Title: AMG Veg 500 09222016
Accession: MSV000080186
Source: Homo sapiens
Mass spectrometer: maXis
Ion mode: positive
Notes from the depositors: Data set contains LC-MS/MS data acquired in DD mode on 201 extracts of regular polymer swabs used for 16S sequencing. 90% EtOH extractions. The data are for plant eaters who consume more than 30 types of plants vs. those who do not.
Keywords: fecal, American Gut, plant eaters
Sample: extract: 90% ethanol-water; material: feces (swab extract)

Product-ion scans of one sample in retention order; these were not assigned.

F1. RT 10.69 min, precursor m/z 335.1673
"Product m/z","abundance"
"335.1678","100"
"333.1544","55"
"289.8792","14"
"256.0704","13"
"140.9985","12"
"227.1995","12"
"237.8867","12"
"181.0305","11"
"329.1222","11"
"155.0184","10"
"173.9951","9"
"253.0616","9"
"166.9801","9"
"109.0990","9"
"271.8632","9"
"283.1146","8"
"318.8127","8"
"264.8841","8"
"84.9580","8"
"165.0850","8"
"247.0883","8"
"201.0172","7"
"111.1195","7"
"115.9538","7"
"200.9944","7"
"241.0465","7"
"127.9554","7"
"134.9933","6"

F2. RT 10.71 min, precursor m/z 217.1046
"Product m/z","abundance"
"217.1055","100"
"131.9757","32"
"148.9905","15"
"147.9559","14"
"85.0989","14"
"189.1649","14"
"151.9391","14"
"165.9832","13"
"176.9842","13"
"113.9611","13"
"149.9858","12"
"167.0218","12"
"214.9339","11"
"169.9512","10"
"133.9265","10"
"194.9484","10"
"114.9718","9"
"188.9255","8"
"134.9202","7"

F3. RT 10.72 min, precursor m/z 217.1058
"Product m/z","abundance"
"217.1040","100"
"131.9716","35"
"202.8810","21"
"132.9617","19"
"113.9636","17"
"99.0408","17"
"148.0008","17"
"131.0006","15"
"174.9556","14"
"151.9780","13"
"176.9690","12"
"101.0582","12"
"163.1488","11"
"92.9035","9"
"204.8828","8"
"141.0967","5"

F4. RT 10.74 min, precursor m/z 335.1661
"Product m/z","abundance"
"335.1651","100"
"333.1499","80"
"226.8890","24"
"150.9842","22"
"203.0211","22"
"238.0542","21"
"255.0667","21"
"301.3452","20"
"151.0137","20"
"227.1987","17"
"114.9835","17"
"188.0180","17"
"308.8698","17"
"223.1674","16"
"163.0195","16"
"223.0322","15"
"331.1505","15"
"200.8683","14"
"304.8459","14"
"161.0102","14"
"210.0551","14"
"264.0799","14"
"222.8415","14"
"227.0627","14"
"142.0047","13"
"179.0510","13"
"217.9996","13"
"288.8762","13"

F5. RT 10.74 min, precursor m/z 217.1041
"Product m/z","abundance"
"217.1039","100"
"185.8919","10"
"98.9756","10"
"194.9969","9"
"189.0054","9"
"214.9447","9"
"215.1168","9"
"90.9436","8"
"153.9552","8"
"192.9649","8"
"183.9686","7"
"121.0993","6"
"83.0839","5"
"175.1884","5"
"159.9653","4"
"133.9324","3"
"154.9904","3"

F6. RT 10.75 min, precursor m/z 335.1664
"Product m/z","abundance"
"333.1536","100"
"335.1670","88"
"297.1086","50"
"134.9879","40"
"165.0009","36"
"227.2014","27"
"312.8735","27"
"331.1414","27"
"238.8916","27"
"160.9931","24"
"332.8321","22"
"193.0329","21"
"187.0101","21"
"133.9742","19"
"179.0567","19"
"221.0614","19"
"226.0305","19"
"178.0497","19"
"164.0459","18"
"250.0547","18"
"279.0772","18"
"90.9474","17"
"214.0305","17"
"272.8771","17"
"309.1219","17"
"333.2077","17"
"161.9863","17"
"162.9923","17"

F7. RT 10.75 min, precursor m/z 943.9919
"Product m/z","abundance"
"943.9885","100"
"541.2390","15"
"816.1986","14"
"480.7327","13"
"331.0836","12"
"337.7232","12"
"501.1446","12"
"243.0620","11"
"350.8728","11"
"783.2253","10"
"305.9082","10"
"252.7697","10"
"340.2210","9"
"901.6232","9"
"827.1503","9"
"328.1656","8"
"928.0173","8"
"256.8776","8"
"516.6096","8"
"280.8116","7"
"476.0930","7"
"541.0151","7"
"910.1390","7"
"628.9943","7"
"797.9539","7"
"477.0938","7"
"884.6336","7"
"314.8604","6"

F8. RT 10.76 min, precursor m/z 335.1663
"Product m/z","abundance"
"335.1677","100"
"333.1500","70"
"141.0017","36"
"151.0202","31"
"243.0658","26"
"230.8703","23"
"165.0384","22"
"138.9885","21"
"181.9762","20"
"172.9922","20"
"241.0579","20"
"300.8822","19"
"116.9636","18"
"183.9820","18"
"130.9672","18"
"151.9958","17"
"227.0361","17"
"210.0364","17"
"247.1121","17"
"252.8520","16"
"310.9268","16"
"240.8335","16"
"309.8886","16"
"314.1374","16"
"319.8606","15"
"333.1882","15"
"93.0692","15"
"209.8918","15"

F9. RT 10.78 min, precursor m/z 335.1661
"Product m/z","abundance"
"335.1697","100"
"333.1492","54"
"282.8849","23"
"253.0749","15"
"214.0484","14"
"237.0586","13"
"309.8666","13"
"155.0139","12"
"198.9014","11"
"220.8840","10"
"172.9931","10"
"118.9648","9"
"120.9723","9"
"151.9860","9"
"196.0451","9"
"332.8295","9"
"224.0315","8"
"167.9849","8"
"281.8763","8"
"269.8680","8"
"80.9609","8"
"201.8687","7"
"255.8961","7"
"290.0953","7"
"329.8190","7"
"130.9547","7"
"243.0668","7"
"261.9344","7"

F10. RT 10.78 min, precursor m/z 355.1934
"Product m/z","abundance"
"355.1949","100"
"331.8570","33"
"333.1530","31"
"353.1927","28"
"230.0305","23"
"313.3068","20"
"348.1943","20"
"133.1010","19"
"250.9120","19"
"118.0712","18"
"168.9918","18"
"310.3478","18"
"147.0134","17"
"240.9011","17"
"288.8481","17"
"177.1646","16"
"260.0900","16"
"266.8434","16"
"329.8632","16"
"84.9738","16"
"155.9790","16"
"246.8802","16"
"111.0796","15"
"131.9869","15"
"241.0748","15"
"275.8737","15"
"331.1448","15"
"198.9029","14"

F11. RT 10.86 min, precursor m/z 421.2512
"Product m/z","abundance"
"355.1909","100"
"375.2166","98"
"353.1797","54"
"192.9962","43"
"165.0352","41"
"140.9991","32"
"351.1670","30"
"356.2011","30"
"393.2257","28"
"149.0252","27"
"331.1366","26"
"357.2113","26"
"283.1156","23"
"297.1110","23"
"126.9447","22"
"376.2155","22"
"227.2013","22"
"281.0948","22"
"235.0939","21"
"331.2196","21"
"145.9951","21"
"392.2301","21"
"381.8171","19"
"387.3527","19"
"419.2482","18"
"339.1876","18"
"137.1003","17"
"211.1026","17"

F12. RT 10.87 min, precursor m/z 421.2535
"Product m/z","abundance"
"355.1941","100"
"375.2231","58"
"353.1771","28"
"357.2039","26"
"337.1809","25"
"393.2281","25"
"376.2152","23"
"356.2005","22"
"358.2077","22"
"128.9982","19"
"393.8064","16"
"394.2240","16"
"213.0231","16"
"410.8631","13"
"334.1529","13"
"177.0308","12"
"201.0392","12"
"253.0838","12"
"379.2113","12"
"250.9119","12"
"351.1859","12"
"184.8919","11"
"365.0117","11"
"371.6623","11"
"380.4171","11"
"379.7374","10"
"349.9039","10"
"159.0128","10"

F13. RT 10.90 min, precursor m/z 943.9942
"Product m/z","abundance"
"943.9880","100"
"121.1038","14"
"852.6562","14"
"855.7421","14"
"264.8814","13"
"543.3279","13"
"557.1232","12"
"339.2156","11"
"764.1213","11"
"543.7024","10"
"755.2679","10"
"808.4456","10"
"781.5333","9"
"271.8777","8"
"922.0070","8"
"157.9939","7"
"673.6948","7"
"640.5660","7"
"832.9329","7"
"623.6611","7"
"708.8141","6"
"335.1598","6"
"811.3346","6"
"764.2663","5"
"841.4478","5"
"690.4249","4"
"731.3542","4"

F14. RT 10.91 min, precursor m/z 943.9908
"Product m/z","abundance"
"943.9885","100"
"873.8194","17"
"703.9158","14"
"677.9810","13"
"762.4230","13"
"751.8537","13"
"669.3615","12"
"766.5390","12"
"706.7064","11"
"371.7408","11"
"804.7426","11"
"543.2062","10"
"525.6481","10"
"824.9208","10"
"900.4282","10"
"808.3433","9"
"903.0227","9"
"418.1590","9"
"684.4042","9"
"507.8826","8"
"560.7665","8"
"576.6309","8"
"766.1600","8"
"869.8914","8"
"867.7336","8"
"648.5873","7"
"444.8004","7"
"578.5069","6"

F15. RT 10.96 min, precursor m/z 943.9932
"Product m/z","abundance"
"944.0002","100"
"588.1367","21"
"717.9780","19"
"570.6913","16"
"262.0663","15"
"554.5327","15"
"335.1623","15"
"270.9720","14"
"355.1871","14"
"218.0190","14"
"898.0740","13"
"321.9302","13"
"471.1549","13"
"684.0183","12"
"812.5740","12"
"737.2332","12"
"460.8108","11"
"670.5413","10"
"870.7272","10"
"885.9030","10"
"886.0604","10"
"360.8229","10"
"854.5605","10"
"876.5745","10"
"713.6331","9"
"763.1797","9"
"167.0862","9"
"653.9018","9"

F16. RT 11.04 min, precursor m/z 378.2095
"Product m/z","abundance"
"355.1924","100"
"335.1653","62"
"353.1837","36"
"337.1835","35"
"269.0880","23"
"356.1920","20"
"140.9953","16"
"116.9614","16"
"283.1152","14"
"333.1490","14"
"338.1835","13"
"167.0035","13"
"284.1125","13"
"354.1785","12"
"160.9943","12"
"213.0237","12"
"331.2143","11"
"351.1705","11"
"336.1651","11"
"184.9944","11"
"138.9830","11"
"179.0192","10"
"355.3614","10"
"307.7537","10"
"165.0010","10"
"201.0406","10"
"152.0296","10"
"311.1879","9"

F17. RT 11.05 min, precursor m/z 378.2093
"Product m/z","abundance"
"355.1934","100"
"335.1646","45"
"337.1821","22"
"356.1972","15"
"353.1964","13"
"336.1699","11"
"334.1578","8"
"354.2067","6"
"255.0630","5"
"353.1674","5"
"237.0325","5"
"333.1688","5"
"242.0700","4"
"202.0264","4"
"357.2020","4"
"83.0879","4"
"167.9790","4"
"301.1308","4"
"338.4141","4"
"221.8882","4"
"303.1011","4"
"116.9802","4"
"320.8069","4"
"143.0021","4"
"351.1622","4"
"267.8707","3"
"339.1801","3"
"274.0660","3"

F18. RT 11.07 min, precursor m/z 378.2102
"Product m/z","abundance"
"355.1922","100"
"335.1661","26"
"337.1816","26"
"356.1965","23"
"336.1649","10"
"353.1733","9"
"164.9959","9"
"353.2003","9"
"179.0125","6"
"229.0677","6"
"172.9917","6"
"151.0173","6"
"333.1418","5"
"257.0809","5"
"271.0969","5"
"183.0050","5"
"166.0057","5"
"179.0409","5"
"339.1842","4"
"333.1687","4"
"235.0426","4"
"153.0222","4"
"213.0356","4"
"313.2090","4"
"329.2076","4"
"177.0452","4"
"108.0972","3"
"134.9784","3"

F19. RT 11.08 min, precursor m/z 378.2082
"Product m/z","abundance"
"355.1947","100"
"356.1948","33"
"337.1857","24"
"333.1610","19"
"335.1636","19"
"353.1724","17"
"336.1688","15"
"140.9996","13"
"178.9809","9"
"354.1885","9"
"193.0676","8"
"173.9988","8"
"180.0279","7"
"357.2019","7"
"307.1341","7"
"329.1196","7"
"297.1447","6"
"351.1552","6"
"142.9824","6"
"161.0237","6"
"332.1483","5"
"79.0551","5"
"206.0890","5"
"313.1743","5"
"138.9832","5"
"161.0045","5"
"325.3604","5"
"113.9630","4"

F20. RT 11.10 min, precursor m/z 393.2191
"Product m/z","abundance"
"347.1906","100"
"149.0244","61"
"365.1975","25"
"348.1942","22"
"367.2017","20"
"241.9090","17"
"167.0379","15"
"348.8698","15"
"104.0594","14"
"147.9880","14"
"203.0320","14"
"311.1529","14"
"153.0189","13"
"299.1123","13"
"385.8437","13"
"132.9608","13"
"121.0270","12"
"165.0024","12"
"347.1430","12"
"165.0368","11"
"329.1737","11"
"371.9873","11"
"170.0286","10"
"179.0552","10"
"189.0030","10"
"266.1013","10"
"195.0098","10"
"229.0462","10"

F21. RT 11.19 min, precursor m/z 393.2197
"Product m/z","abundance"
"149.0214","100"
"347.1866","61"
"167.0326","39"
"140.9993","33"
"329.1767","32"
"348.1883","28"
"121.0320","25"
"163.0213","24"
"354.7607","24"
"124.1144","23"
"359.2609","22"
"295.1038","21"
"309.2396","20"
"165.0361","20"
"333.1534","20"
"125.0048","19"
"253.0776","19"
"175.0139","19"
"365.1343","18"
"372.1871","18"
"309.1494","17"
"311.1705","17"
"277.9671","16"
"171.0297","16"
"231.0579","16"
"307.1446","15"
"353.1895","15"
"372.8907","15"

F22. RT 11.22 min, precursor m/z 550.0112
"Product m/z","abundance"
"133.9702","100"
"526.9952","70"
"151.9782","57"
"212.9149","33"
"115.9612","31"
"131.9750","29"
"321.9273","29"
"536.9862","26"
"113.9581","22"
"435.1927","22"
"250.9208","20"
"166.0382","20"
"494.8712","20"
"387.0574","19"
"244.9780","19"
"489.4127","18"
"247.9443","17"
"151.0225","16"
"270.9996","16"
"409.7219","16"
"538.4887","16"
"150.9851","15"
"277.8008","15"
"281.0021","15"
"380.8633","15"
"190.9813","14"
"460.2173","14"
"509.0601","14"

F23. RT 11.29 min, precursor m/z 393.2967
"Product m/z","abundance"
"393.2999","100"
"329.1745","39"
"347.1859","28"
"365.2036","23"
"149.0216","21"
"151.9760","20"
"279.0779","13"
"347.0362","12"
"175.0055","12"
"213.0382","12"
"179.8823","12"
"369.2043","12"
"150.9995","11"
"151.0214","11"
"388.2173","11"
"325.1588","10"
"119.0935","10"
"142.0088","10"
"283.1202","10"
"343.1491","10"
"115.9572","10"
"282.1172","10"
"289.1347","9"
"296.0377","9"
"179.0653","9"
"326.1532","9"
"348.2030","9"
"116.9716","9"

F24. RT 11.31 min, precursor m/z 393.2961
"Product m/z","abundance"
"393.2982","100"
"347.1873","37"
"365.2014","22"
"348.1944","14"
"149.0185","14"
"167.0345","11"
"329.1723","9"
"273.1017","9"
"330.1776","8"
"295.0158","7"
"376.8187","7"
"306.8333","7"
"239.8493","7"
"391.1885","7"
"347.7646","7"
"348.1656","7"
"351.1709","7"
"141.9904","6"
"336.1639","6"
"369.2042","6"
"183.0636","6"
"305.0052","6"
"377.7006","6"
"322.8869","6"
"331.1887","6"
"312.2979","6"
"354.2037","5"
"286.0980","5"

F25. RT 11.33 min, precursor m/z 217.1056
"Product m/z","abundance"
"217.1057","100"
"163.9789","15"
"136.9504","14"
"182.0706","10"
"129.9962","9"
"176.9845","6"

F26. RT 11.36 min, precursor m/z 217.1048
"Product m/z","abundance"
"217.1048","100"
"128.0599","12"
"172.0800","11"
"199.1905","10"
"195.0114","10"
"174.9492","10"
"151.9364","9"
"153.9931","9"
"133.9191","8"
"137.9554","8"
"153.9332","8"
"105.0655","8"
"124.9677","8"
"132.9564","8"
"106.9949","6"
"139.9477","5"
"209.0700","4"

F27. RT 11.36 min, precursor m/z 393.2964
"Product m/z","abundance"
"393.2996","100"
"149.0234","65"
"375.3028","19"
"150.0254","17"
"329.1770","16"
"367.2085","16"
"266.0980","15"
"347.1789","15"
"222.0463","15"
"251.1327","15"
"113.9616","14"
"172.9856","14"
"246.9130","14"
"391.0820","14"
"371.2175","13"
"197.0274","13"
"228.0671","13"
"358.4166","13"
"191.0682","12"
"242.8880","12"
"271.0896","12"
"307.1313","12"
"369.1203","12"
"125.1336","12"
"301.0778","12"
"366.1837","11"
"391.7252","11"
"339.3527","11"

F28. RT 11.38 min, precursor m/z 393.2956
"Product m/z","abundance"
"393.2999","100"
"347.1792","36"
"149.0249","31"
"127.0096","21"
"149.9399","16"
"300.8940","15"
"206.9963","15"
"192.1425","15"
"310.8628","13"
"111.0784","13"
"146.9703","13"
"324.3988","13"
"269.9297","12"
"311.0271","12"
"327.1666","12"
"201.0412","11"
"208.8574","11"
"320.8681","11"
"150.9298","11"
"197.0290","11"
"227.2025","11"
"169.0175","11"
"193.0152","11"
"163.0232","10"
"116.9840","10"
"325.1435","10"
"245.0820","9"
"151.9730","9"

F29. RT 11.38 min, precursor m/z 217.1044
"Product m/z","abundance"
"217.1038","100"
"151.9351","11"
"100.0138","10"
"133.9289","10"
"198.1515","8"
"138.9814","7"
"176.9342","7"
"110.9089","4"

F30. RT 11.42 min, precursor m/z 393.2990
"Product m/z","abundance"
"393.2977","100"
"149.0230","21"
"151.9840","13"
"259.1249","13"
"227.1956","12"
"310.3643","12"
"373.7891","11"
"165.0364","11"
"347.1906","11"
"257.0449","11"
"276.9050","11"
"291.8720","11"
"349.9382","11"
"276.9786","10"
"285.1750","9"
"365.2179","9"
"232.0555","9"
"260.0124","9"
"285.0974","9"
"260.0498","9"
"267.0824","9"
"307.1357","9"
"293.1227","8"
"364.0117","8"
"152.9983","8"
"195.0628","8"
"220.9527","8"
"293.0077","8"

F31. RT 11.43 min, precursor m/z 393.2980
"Product m/z","abundance"
"393.2986","100"
"149.0270","36"
"309.1531","30"
"329.1815","16"
"347.1927","15"
"322.2523","12"
"275.1481","12"
"267.0703","12"
"351.2437","12"
"391.2820","12"
"201.0164","11"
"224.0717","11"
"331.8515","10"
"279.1596","10"
"326.8939","10"
"388.9239","9"
"193.0634","9"
"148.9927","9"
"307.1035","9"
"335.1549","9"
"388.4169","9"
"391.2415","9"
"241.0682","8"
"348.8720","8"
"223.0644","8"
"270.0571","8"
"329.1175","8"
"174.0021","7"

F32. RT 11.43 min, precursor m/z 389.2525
"Product m/z","abundance"
"389.2514","100"
"149.0216","13"
"147.0626","11"
"387.2329","11"
"223.0536","9"
"387.3741","9"
"229.1094","7"
"129.0542","7"
"345.2170","7"
"187.0653","7"
"253.1111","7"
"320.7628","6"
"198.0909","6"
"151.1087","6"
"184.9530","6"
"342.8395","6"
"322.0347","6"
"356.8382","6"
"387.1355","6"
"102.0892","5"
"150.0298","5"
"267.2675","5"
"387.2636","5"
"211.9288","5"
"305.1300","5"
"327.1596","5"
"129.0724","5"
"80.9476","4"

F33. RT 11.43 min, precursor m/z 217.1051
"Product m/z","abundance"
"217.1041","100"
"151.9348","15"
"155.9630","14"
"161.0595","12"
"175.9261","12"
"133.9259","8"
"184.1662","7"

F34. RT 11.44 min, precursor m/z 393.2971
"Product m/z","abundance"
"393.2973","100"
"149.0242","24"
"365.1991","19"
"298.8553","15"
"251.1017","15"
"83.0845","14"
"154.8285","13"
"329.1757","13"
"206.9907","12"
"231.9617","12"
"347.1879","12"
"327.1872","12"
"291.1189","11"
"131.9757","11"
"139.0878","11"
"224.0599","11"
"335.1726","11"
"363.2059","10"
"141.0777","10"
"159.0289","10"
"285.2710","10"
"327.1566","10"
"345.9732","10"
"219.0260","9"
"259.0527","9"
"269.0728","9"
"253.1471","9"
"333.2043","9"

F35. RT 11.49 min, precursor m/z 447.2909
"Product m/z","abundance"
"447.2922","100"
"121.1043","13"
"272.9207","11"
"310.2114","11"
"255.0541","10"
"380.0528","10"
"291.1577","10"
"204.0803","9"
"428.2477","9"
"147.1155","8"
"151.1138","8"
"162.0984","8"
"329.1919","8"
"286.0202","8"
"113.9540","7"
"79.0527","7"
"237.1442","7"
"374.3525","7"
"294.8188","7"
"428.9883","7"
"181.8515","6"
"181.0392","6"
"149.0222","6"
"218.9040","6"
"313.8740","5"
"175.0376","5"
"445.4042","5"
"216.1662","4"

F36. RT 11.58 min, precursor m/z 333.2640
"Product m/z","abundance"
"279.2272","100"
"81.0661","33"
"149.1348","32"
"201.1530","29"
"280.2410","28"
"203.1288","26"
"127.0853","26"
"145.0451","20"
"331.2128","18"
"112.9018","17"
"86.1042","16"
"329.3794","16"
"85.1001","15"
"153.1290","15"
"127.1068","15"
"129.0529","15"
"193.1387","15"
"145.1214","14"
"197.1469","14"
"261.2366","14"
"185.1210","13"
"214.1437","13"
"84.0408","13"
"93.0715","13"
"165.1168","12"
"250.8769","12"
"267.8714","12"
"179.1412","11"

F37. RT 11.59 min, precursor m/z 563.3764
"Product m/z","abundance"
"563.3774","100"
"561.3456","12"
"335.1887","5"
"187.1294","4"
"213.1464","4"
"437.8288","4"
"285.2596","4"
"259.0283","4"
"404.8613","4"
"544.7643","4"
"298.1395","3"
"544.3506","3"
"168.1468","3"
"191.1016","3"
"278.2258","3"
"420.2547","3"
"491.3232","3"
"543.4710","3"
"203.0223","3"
"543.2575","3"
"112.1224","3"
"155.1034","3"
"404.8036","3"
"133.9675","3"
"265.2444","3"
"432.1685","3"
"394.6693","3"
"439.2633","3"

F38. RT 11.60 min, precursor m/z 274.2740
"Product m/z","abundance"
"274.2747","100"
"106.0853","5"
"88.0727","4"
"256.2617","4"
"183.0675","2"
"214.1358","2"
"85.0584","2"
"97.0981","2"
"117.0526","2"
"229.9944","2"
"251.9231","2"
"255.2539","2"
"230.2542","2"
"230.1894","2"
"257.2611","2"
"184.9602","1"
"252.2490","1"
"227.9755","1"

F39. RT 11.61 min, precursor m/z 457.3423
"Product m/z","abundance"
"457.3427","100"
"329.1822","11"
"98.9839","10"
"207.1196","10"
"189.0719","10"
"285.2395","9"
"378.2783","9"
"214.1785","8"
"339.3322","8"
"297.7309","8"
"312.8875","8"
"143.1062","7"
"197.0778","7"
"355.8659","7"
"183.1121","7"
"299.2222","7"
"455.1822","7"
"455.2417","7"
"336.1822","6"
"374.0204","5"
"332.1829","5"
"409.1468","5"
"217.1567","5"
"353.1037","5"

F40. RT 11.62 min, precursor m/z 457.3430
"Product m/z","abundance"
"457.3408","100"
"182.0933","12"
"415.2872","11"
"105.0665","9"
"133.9728","8"
"160.9574","8"
"98.9827","8"
"206.1868","8"
"290.1634","8"
"109.0986","7"
"229.0486","7"
"441.1857","7"
"419.4268","7"
"155.0117","7"
"353.1405","7"
"145.0990","6"
"225.1175","6"
"315.1631","5"
"455.2185","4"
"134.9642","4"

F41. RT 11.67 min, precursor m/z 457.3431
"Product m/z","abundance"
"457.3410","100"
"401.1889","10"
"156.1376","9"
"253.1353","9"
"177.0664","8"
"124.1079","8"
"340.8948","7"
"322.2104","7"
"147.0441","7"
"405.1410","6"
"313.2645","6"
"89.0530","5"
"189.0157","5"
"347.7802","5"
"395.2331","5"
"396.2062","5"
"442.2535","5"
"310.1529","4"
"421.2925","4"
"455.5118","4"

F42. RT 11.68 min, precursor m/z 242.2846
"Product m/z","abundance"
"242.2814","100"
"95.0861","10"
"219.8801","9"
"91.0540","9"
"98.0397","9"
"158.9473","8"
"109.0998","6"
"159.0779","3"

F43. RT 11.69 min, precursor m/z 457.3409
"Product m/z","abundance"
"457.3463","100"
"455.3272","17"
"146.9537","10"
"455.2976","8"
"151.1412","8"
"179.0655","7"
"120.9585","7"
"156.0127","7"
"355.8820","7"
"229.1078","7"
"439.2363","6"
"313.2393","6"
"229.0423","6"
"239.9442","6"
"362.3157","6"
"286.0168","6"
"123.0771","5"
"282.1760","5"
"284.2811","5"
"309.2793","5"
"202.1860","5"
"239.9949","5"
"244.1420","4"
"126.9654","4"
"443.2596","3"

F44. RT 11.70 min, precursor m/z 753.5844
"Product m/z","abundance"
"753.5872","100"
"228.2070","3"
"751.4910","3"
"291.2463","2"
"255.2404","2"
"380.2305","2"
"437.1875","2"
"606.5651","2"
"499.2461","2"
"314.2805","2"
"82.0702","2"
"426.3659","2"
"125.1082","1"
"745.4044","1"
"751.6196","1"
"101.0190","1"
"256.2393","1"
"120.0416","1"
"610.9424","1"
"621.9780","1"
"730.9824","1"
"147.1169","1"
"341.3037","1"
"512.4125","1"
"133.1016","1"
"491.2598","1"
"179.0534","1"
"713.2558","1"

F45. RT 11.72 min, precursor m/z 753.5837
"Product m/z","abundance"
"753.5854","100"
"227.2008","3"
"256.2371","3"
"283.2639","2"
"184.0753","1"
"577.5178","1"
"467.3086","1"
"284.2613","1"
"466.2926","1"
"312.2982","1"
"311.2997","1"
"622.1673","1"
"255.2115","1"
"313.2723","1"
"750.5031","1"
"164.0832","1"
"233.1799","1"
"295.1069","1"
"235.1608","1"
"750.6296","1"
"109.1090","1"
"244.1589","1"
"310.3000","1"
"382.1354","1"
"668.4040","1"
"480.2949","1"
"85.9721","1"
"222.0533","1"

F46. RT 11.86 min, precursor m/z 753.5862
"Product m/z","abundance"
"753.5859","100"
"284.2654","1"
"227.2003","1"
"255.2321","1"
"751.4841","1"
"312.2981","1"
"750.6367","1"
"749.6311","1"
"256.2393","1"
"228.2059","1"
"311.2952","1"
"257.2442","1"
"283.2639","1"

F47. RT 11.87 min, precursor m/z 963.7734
"Product m/z","abundance"
"283.2633","100"
"311.2944","96"
"312.2972","22"
"284.2658","17"

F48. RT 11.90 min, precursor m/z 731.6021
"Product m/z","abundance"
"283.2646","100"
"255.2328","98"
"227.2012","87"
"311.2955","65"
"284.2646","16"
"312.2982","15"
"228.2064","13"
"256.2361","13"
"98.9827","6"
"184.0755","5"
"313.2906","4"
"229.2031","4"

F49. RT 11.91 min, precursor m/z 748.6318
"Product m/z","abundance"
"255.2321","100"
"283.2631","88"
"227.1998","80"
"311.2917","80"
"748.6288","64"
"284.2671","24"
"256.2379","18"
"312.2977","15"
"746.5972","10"
"126.0213","9"
"745.5997","8"
"464.2852","7"
"228.2034","6"
"118.0877","6"
"547.3536","6"
"746.6465","6"
"466.3018","6"
"465.2910","5"
"265.2579","5"
"95.0858","5"
"212.1352","5"
"309.2944","5"
"411.2778","5"
"157.1052","4"
"138.9182","4"
"627.5311","4"
"313.2698","4"
"100.0018","3"

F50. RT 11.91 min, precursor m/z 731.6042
"Product m/z","abundance"
"255.2332","100"
"283.2632","95"
"311.2953","83"
"227.2009","71"
"256.2381","25"
"312.2979","16"
"284.2649","16"
"98.9840","14"
"228.2011","10"
"313.2727","5"
"184.0784","3"

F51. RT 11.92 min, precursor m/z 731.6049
"Product m/z","abundance"
"255.2319","100"
"283.2635","97"
"227.2005","81"
"311.2943","63"
"284.2644","19"
"228.2060","11"
"312.2982","11"
"256.2343","11"
"184.0746","6"
"98.9836","5"
"313.2750","3"
"85.1001","3"
